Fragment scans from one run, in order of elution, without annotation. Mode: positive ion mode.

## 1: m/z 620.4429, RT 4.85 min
540.005 (2), 620.442 (100)

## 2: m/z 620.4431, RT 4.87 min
540.007 (3), 620.443 (100)

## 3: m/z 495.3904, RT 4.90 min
85.096 (18), 87.040 (4), 89.055 (81), 90.058 (3), 91.071 (2), 97.098 (2), 99.112 (8), 107.067 (2), 111.115 (3), 117.088 (8), 125.128 (2), 133.083 (100), 134.087 (6), 135.099 (2), 169.190 (9), 177.111 (49), 213.221 (14), 221.136 (10), 239.148 (7), 257.244 (11), 258.250 (3), 265.165 (4), 283.176 (5), 301.274 (11), 327.202 (32), 328.198 (6), 363.311 (4), 407.339 (3), 451.363 (4), 493.329 (3), 493.835 (3), 495.390 (61)

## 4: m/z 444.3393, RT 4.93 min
179.066 (6), 259.035 (6), 315.098 (10), 333.108 (6), 343.165 (2), 371.159 (3), 389.170 (18), 390.175 (4), 444.339 (100)

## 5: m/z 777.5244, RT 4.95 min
299.068 (2), 355.282 (83), 356.284 (18), 357.289 (2), 389.168 (4), 399.320 (2), 445.233 (100), 446.238 (19), 447.243 (4), 774.467 (3), 774.980 (2)

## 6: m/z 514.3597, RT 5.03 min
81.027 (54), 82.029 (10), 99.075 (19), 115.072 (14), 117.087 (51), 157.101 (59), 158.104 (8), 175.130 (38), 186.123 (100), 215.144 (74), 233.171 (24), 244.167 (25), 273.182 (25), 291.215 (13), 299.064 (12), 300.066 (9), 302.204 (16), 313.197 (31), 331.207 (35), 332.209 (8), 371.239 (14), 389.253 (71), 390.261 (16), 391.274 (9), 429.286 (10), 447.294 (51), 448.292 (19), 505.334 (33), 511.325 (22), 511.373 (9), 511.838 (14), 512.340 (16), 514.365 (11)

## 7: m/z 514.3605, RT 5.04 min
81.026 (62), 99.075 (16), 101.091 (12), 115.072 (14), 117.087 (87), 157.101 (100), 175.132 (53), 177.115 (16), 186.124 (100), 204.139 (8), 215.146 (19), 233.173 (45), 234.180 (18), 235.159 (9), 244.167 (22), 255.154 (18), 273.184 (29), 302.201 (8), 313.197 (23), 331.213 (31), 332.215 (9), 371.239 (14), 387.237 (11), 389.252 (62), 429.292 (11), 447.294 (66), 448.297 (15), 494.363 (10), 503.316 (11), 505.334 (35), 506.340 (14), 511.352 (25), 511.838 (31), 512.340 (17), 512.829 (8), 514.366 (9)

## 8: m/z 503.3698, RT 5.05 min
87.040 (2), 108.082 (13), 117.087 (6), 137.104 (11), 157.119 (2), 166.127 (6), 175.131 (7), 204.152 (2), 233.173 (3), 501.377 (100)

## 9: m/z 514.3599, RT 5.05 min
81.026 (61), 99.077 (27), 101.090 (7), 115.072 (15), 117.088 (50), 157.101 (76), 175.131 (19), 176.137 (8), 177.119 (9), 186.123 (100), 206.146 (6), 215.145 (26), 233.174 (33), 244.167 (37), 273.184 (23), 291.216 (9), 313.196 (7), 331.209 (30), 371.244 (12), 389.253 (53), 390.257 (17), 399.285 (7), 429.290 (8), 445.274 (7), 446.276 (6), 447.295 (61), 448.302 (27), 503.313 (9), 505.336 (27), 506.338 (19), 511.341 (32), 511.841 (21), 512.343 (20), 514.365 (8)

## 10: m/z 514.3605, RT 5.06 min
81.026 (28), 99.078 (12), 117.089 (44), 137.104 (8), 157.101 (68), 175.131 (27), 176.135 (7), 186.122 (100), 206.137 (13), 215.145 (35), 233.176 (21), 244.164 (21), 273.187 (20), 291.219 (9), 302.204 (5), 313.193 (9), 331.208 (29), 332.206 (5), 349.257 (5), 371.243 (13), 389.253 (37), 390.246 (9), 397.280 (5), 445.275 (11), 447.296 (40), 448.298 (6), 457.337 (6), 503.322 (5), 505.339 (18), 511.342 (16), 511.840 (6), 512.338 (8), 514.359 (9)

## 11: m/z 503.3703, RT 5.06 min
99.077 (2), 108.083 (11), 117.088 (4), 137.104 (7), 157.120 (2), 166.125 (3), 175.131 (3), 233.175 (2), 501.376 (100)

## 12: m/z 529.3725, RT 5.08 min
234.104 (1), 327.188 (1), 387.249 (1), 399.295 (1), 509.403 (1), 510.399 (1), 525.846 (1), 526.358 (1), 526.856 (1), 527.351 (5), 529.372 (100)

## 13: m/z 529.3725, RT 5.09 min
89.055 (1), 131.073 (1), 133.084 (2), 177.109 (1), 184.211 (1), 199.124 (1), 271.267 (1), 281.241 (1), 315.285 (1), 327.199 (1), 327.230 (1), 509.409 (4), 510.412 (2), 525.857 (1), 526.353 (2), 526.430 (2), 526.854 (1), 527.336 (2), 527.394 (1), 527.434 (2), 529.371 (100)

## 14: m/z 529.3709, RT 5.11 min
89.053 (1), 90.054 (1), 127.145 (1), 133.084 (1), 181.096 (1), 188.125 (1), 327.206 (1), 341.289 (1), 351.209 (1), 387.253 (1), 409.297 (1), 510.410 (1), 526.282 (1), 526.432 (2), 526.857 (1), 527.200 (1), 527.356 (2), 529.372 (100)

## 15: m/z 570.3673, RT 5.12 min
89.055 (3), 97.102 (1), 111.118 (1), 133.080 (4), 144.073 (2), 153.052 (1), 177.113 (4), 179.063 (1), 186.122 (2), 188.108 (4), 191.091 (1), 263.148 (2), 282.202 (1), 286.226 (2), 323.061 (2), 473.325 (1), 532.177 (1), 536.036 (1), 559.377 (1), 559.874 (1), 563.329 (2), 567.202 (1), 567.259 (2), 567.310 (4), 567.373 (2), 567.435 (3), 568.316 (2), 568.404 (3), 568.494 (1), 570.367 (100)

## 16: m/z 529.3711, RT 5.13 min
89.053 (1), 108.082 (1), 117.089 (1), 133.087 (1), 146.117 (1), 155.096 (2), 161.119 (1), 175.128 (1), 177.111 (1), 221.141 (1), 233.173 (1), 243.147 (1), 249.147 (1), 407.317 (1), 429.200 (1), 431.279 (1), 525.359 (1), 526.343 (9), 526.840 (8), 527.282 (1), 527.346 (4), 527.835 (1), 529.371 (100)

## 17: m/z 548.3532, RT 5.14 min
89.056 (3), 135.116 (1), 146.093 (1), 164.103 (1), 169.110 (1), 177.117 (2), 179.146 (1), 188.103 (2), 191.137 (1), 232.128 (1), 250.142 (1), 254.141 (1), 285.121 (1), 286.217 (2), 330.744 (1), 337.109 (2), 391.251 (1), 395.264 (1), 406.248 (1), 413.251 (1), 439.255 (2), 485.441 (1), 539.747 (1), 543.843 (1), 545.294 (1), 545.403 (42), 545.847 (2), 545.883 (2), 546.406 (22), 548.354 (100)

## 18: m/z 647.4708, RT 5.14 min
95.043 (1), 127.070 (1), 173.082 (1), 179.123 (1), 209.143 (2), 217.103 (1), 221.124 (1), 227.179 (2), 243.125 (2), 247.204 (2), 255.165 (1), 269.217 (1), 283.270 (1), 337.104 (7), 353.214 (2), 381.208 (1), 409.211 (2), 439.354 (2), 463.356 (1), 481.271 (1), 489.328 (1), 490.317 (1), 588.352 (1), 591.323 (1), 599.270 (1), 601.437 (1), 621.441 (1), 629.485 (1), 643.429 (1), 644.440 (1), 644.894 (1), 644.945 (1), 645.447 (5), 645.895 (1), 647.471 (100)

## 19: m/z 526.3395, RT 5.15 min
83.081 (2), 99.129 (2), 133.081 (4), 133.099 (2), 134.091 (2), 135.099 (2), 144.077 (2), 166.088 (4), 168.104 (2), 169.126 (1), 177.110 (2), 210.117 (2), 239.026 (2), 285.267 (2), 287.249 (2), 293.206 (2), 327.202 (3), 341.300 (3), 342.697 (2), 461.437 (2), 471.382 (1), 489.264 (2), 489.378 (4), 490.389 (3), 509.342 (2), 516.367 (2), 523.254 (2), 523.292 (3), 523.429 (3), 523.605 (3), 523.852 (3), 526.340 (100)

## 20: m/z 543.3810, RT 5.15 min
81.027 (26), 99.075 (12), 117.088 (47), 118.088 (6), 149.057 (6), 157.101 (41), 157.120 (19), 175.133 (24), 177.116 (10), 186.122 (100), 187.130 (8), 197.115 (9), 215.143 (29), 233.175 (13), 244.165 (15), 273.186 (10), 291.219 (7), 313.195 (6), 314.200 (7), 331.209 (22), 349.263 (6), 371.240 (9), 389.252 (32), 390.255 (16), 446.279 (7), 447.287 (18), 448.292 (10), 487.326 (6), 505.339 (21), 506.337 (11), 507.340 (8), 541.310 (6), 541.368 (21), 543.382 (8)

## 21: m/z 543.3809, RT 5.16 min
81.026 (24), 99.076 (13), 101.093 (8), 117.087 (46), 149.060 (6), 157.101 (50), 175.130 (21), 176.137 (4), 186.123 (100), 206.138 (6), 215.144 (29), 233.175 (17), 235.159 (5), 244.165 (18), 255.158 (5), 273.186 (15), 291.217 (7), 302.209 (4), 302.710 (6), 313.198 (7), 331.211 (11), 332.210 (4), 371.241 (6), 372.244 (4), 389.250 (30), 390.260 (6), 429.283 (8), 445.282 (4), 447.293 (24), 448.295 (6), 503.323 (5), 505.338 (18), 506.333 (4), 541.372 (11)

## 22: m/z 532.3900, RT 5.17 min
87.041 (7), 99.076 (7), 101.093 (3), 108.082 (40), 115.072 (8), 117.089 (14), 137.104 (35), 157.120 (7), 158.125 (2), 166.125 (16), 175.131 (23), 195.149 (3), 204.153 (10), 233.176 (10), 262.194 (2), 291.216 (3), 367.265 (5), 425.313 (3), 493.333 (4), 529.372 (100), 530.374 (55)

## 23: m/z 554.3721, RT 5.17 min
177.115 (1), 221.133 (1), 244.166 (2), 327.207 (1), 389.254 (1), 517.118 (1), 537.424 (1), 551.343 (1), 551.376 (1), 552.358 (1), 554.373 (100)

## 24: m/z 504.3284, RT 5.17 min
85.096 (4), 87.039 (2), 89.057 (6), 102.064 (3), 109.094 (3), 113.054 (3), 131.067 (8), 136.050 (4), 149.079 (3), 161.102 (3), 187.095 (3), 205.106 (3), 331.186 (3), 334.187 (2), 341.303 (21), 342.310 (3), 421.151 (3), 439.157 (5), 439.191 (3), 441.170 (3), 443.325 (4), 457.179 (9), 457.227 (3), 458.170 (3), 459.169 (5), 460.183 (3), 463.175 (4), 465.291 (3), 465.331 (5), 465.353 (4), 467.380 (3), 471.368 (14), 489.375 (15), 501.376 (59), 502.372 (26), 504.328 (100)

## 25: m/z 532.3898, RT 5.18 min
79.059 (5), 87.039 (17), 99.078 (9), 101.092 (5), 108.082 (100), 115.073 (21), 117.088 (45), 118.089 (7), 137.104 (68), 146.111 (5), 157.120 (13), 166.126 (42), 175.132 (71), 176.132 (3), 193.146 (3), 195.148 (12), 204.151 (29), 215.169 (6), 224.167 (3), 233.174 (33), 234.179 (5), 251.184 (4), 262.196 (8), 278.211 (17), 291.217 (13), 292.228 (3), 309.226 (8), 367.269 (6), 407.301 (4), 425.308 (9), 483.351 (4), 493.329 (2), 529.267 (3), 529.369 (50), 530.372 (21), 532.395 (3)

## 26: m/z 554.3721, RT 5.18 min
117.086 (1), 133.083 (1), 175.134 (1), 186.122 (2), 215.141 (2), 251.177 (1), 273.185 (1), 278.217 (1), 331.229 (1), 447.295 (1), 521.439 (1), 536.922 (1), 539.987 (1), 551.360 (1), 551.864 (1), 552.349 (1), 552.398 (1), 554.371 (100)

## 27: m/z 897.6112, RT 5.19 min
133.084 (1), 221.138 (1), 455.331 (1), 465.341 (1), 893.648 (2), 894.032 (1), 894.668 (1), 895.505 (1), 895.607 (1), 897.612 (100)

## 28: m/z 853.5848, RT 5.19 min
849.633 (1), 850.637 (1), 853.585 (100)

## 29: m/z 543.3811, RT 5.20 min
81.025 (24), 99.077 (14), 108.082 (8), 115.071 (14), 117.089 (57), 137.103 (7), 157.100 (25), 175.131 (41), 176.140 (10), 186.123 (100), 215.145 (59), 216.140 (10), 233.176 (22), 244.159 (16), 273.184 (16), 291.219 (14), 302.220 (7), 303.201 (7), 313.204 (22), 331.210 (21), 347.227 (7), 371.241 (14), 389.251 (63), 390.252 (10), 447.294 (53), 448.296 (18), 503.309 (18), 505.335 (28), 506.338 (15), 541.372 (78), 543.385 (27)

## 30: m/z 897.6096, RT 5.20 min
117.087 (1), 204.145 (1), 256.216 (1), 278.208 (1), 297.171 (1), 303.257 (1), 313.178 (2), 313.278 (2), 338.113 (1), 393.331 (1), 410.216 (1), 413.366 (1), 455.329 (2), 456.343 (2), 461.322 (2), 465.334 (2), 517.412 (1), 565.367 (2), 565.410 (1), 566.363 (1), 571.396 (1), 595.416 (1), 641.433 (2), 701.444 (1), 876.628 (2), 893.568 (2), 893.631 (2), 894.021 (1), 894.371 (1), 894.572 (3), 894.634 (1), 895.507 (1), 895.570 (2), 895.645 (3), 895.815 (1), 897.610 (100)

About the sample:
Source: Homo sapiens
MS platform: maXis
Clinical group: healthy
Material: skin
Study: DrugMetabolism
Accession: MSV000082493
